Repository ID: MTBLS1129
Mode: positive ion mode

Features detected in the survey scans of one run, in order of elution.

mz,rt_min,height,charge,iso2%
343.542,2.76,4.9e3,-,-
360.235,2.76,4.1e3,-,-
525.870,2.76,1.4e4,-,-
526.070,2.76,1.1e4,-,-
343.130,2.76,8.3e3,-,-
656.829,2.76,5.9e3,2,-
501.284,2.76,4.4e3,3,-
282.903,2.76,3.2e3,-,-
582.321,2.76,2.7e3,-,-
657.081,2.77,8.6e3,2,-
526.264,2.77,6.5e3,-,-
507.933,2.77,4.3e3,-,-
816.439,2.77,3.7e3,2,-
418.211,2.77,3.1e3,-,-
381.457,2.77,3.0e3,-,-
456.494,2.77,2.5e3,-,-
397.226,2.78,1.4e4,-,-
418.462,2.78,3.8e3,-,-
557.279,2.78,2.9e3,-,-
442.926,2.78,7.9e3,-,-
663.886,2.78,3.2e3,-,-
248.220,2.79,1.1e4,-,-
273.951,2.79,5.6e3,-,-
632.786,2.79,4.1e3,-,-
375.222,2.79,3.9e3,-,-
420.761,2.79,2.5e3,-,-
255.942,2.80,1.3e4,-,-
305.151,2.80,9.0e3,2,-
589.784,2.80,4.2e3,2,-
509.763,2.80,2.7e3,-,-
164.141,2.80,2.6e3,-,-
609.293,2.80,1.1e4,1,-
422.733,2.80,8.5e3,2,-
447.595,2.80,6.5e3,3,-
590.036,2.80,6.1e3,-,-
664.395,2.80,5.9e3,2,-
330.040,2.80,5.5e3,-,-
446.240,2.80,3.3e3,-,-
575.310,2.80,3.1e3,-,-
482.606,2.80,2.8e3,-,-
279.092,2.81,7.4e3,-,-
292.085,2.81,6.5e3,-,-
316.058,2.81,4.4e3,-,-
328.650,2.81,3.1e3,-,-
338.878,2.81,2.9e3,-,-
302.927,2.81,2.6e3,-,-
444.267,2.81,2.5e3,-,-
578.919,2.81,2.4e3,-,-
272.933,2.81,8.4e3,-,-
218.151,2.81,6.3e3,-,-
250.605,2.81,5.6e3,2,-
236.995,2.81,4.5e3,-,-
257.975,2.82,5.3e3,-,-
529.297,2.82,3.4e3,-,-
529.792,2.82,2.8e3,-,-
218.148,2.82,6.1e3,-,-
446.726,2.82,2.7e3,-,-
218.974,2.83,4.4e3,-,-
521.780,2.83,2.9e3,-,-
305.221,2.83,2.6e3,-,-
549.813,2.83,7.8e3,-,-
549.564,2.83,7.1e3,2,-
550.059,2.83,4.6e3,-,-
492.292,2.83,4.1e3,2,-
459.276,2.83,3.6e3,-,-
195.965,2.83,2.6e3,-,-
488.222,2.83,2.5e3,-,-
481.261,2.84,1.5e4,1,-
472.279,2.84,4.8e3,-,-
118.064,2.84,5.7e3,-,-
675.776,2.84,4.1e3,-,-
388.006,2.84,3.8e3,-,-
562.984,2.84,3.0e3,3,-
597.988,2.85,9.7e3,-,-
308.479,2.85,8.2e3,2,-
299.492,2.85,7.0e3,2,-
675.578,2.85,4.4e3,-,-
459.992,2.85,4.1e3,-,-
316.486,2.85,3.6e3,-,-
335.462,2.85,3.1e3,-,-
675.978,2.85,2.7e3,-,-
482.987,2.85,2.7e3,-,-
525.974,2.85,2.6e3,-,-
483.136,2.85,2.4e3,-,-
279.092,2.85,8.0e3,-,-
563.148,2.85,4.4e3,3,-
218.971,2.85,3.9e3,-,-
482.845,2.85,3.6e3,-,-
290.173,2.85,2.7e3,-,-
675.376,2.85,2.6e3,-,-
581.286,2.86,3.1e3,-,-
502.320,2.86,2.6e3,-,-
565.606,2.87,4.6e3,3,-
501.602,2.87,3.4e3,-,-
469.499,2.87,2.6e3,-,-
402.691,2.87,1.3e4,2,-
785.390,2.87,9.9e3,2,-
536.581,2.87,9.2e3,3,-
355.193,2.87,3.8e3,3,-
469.750,2.87,3.0e3,-,-
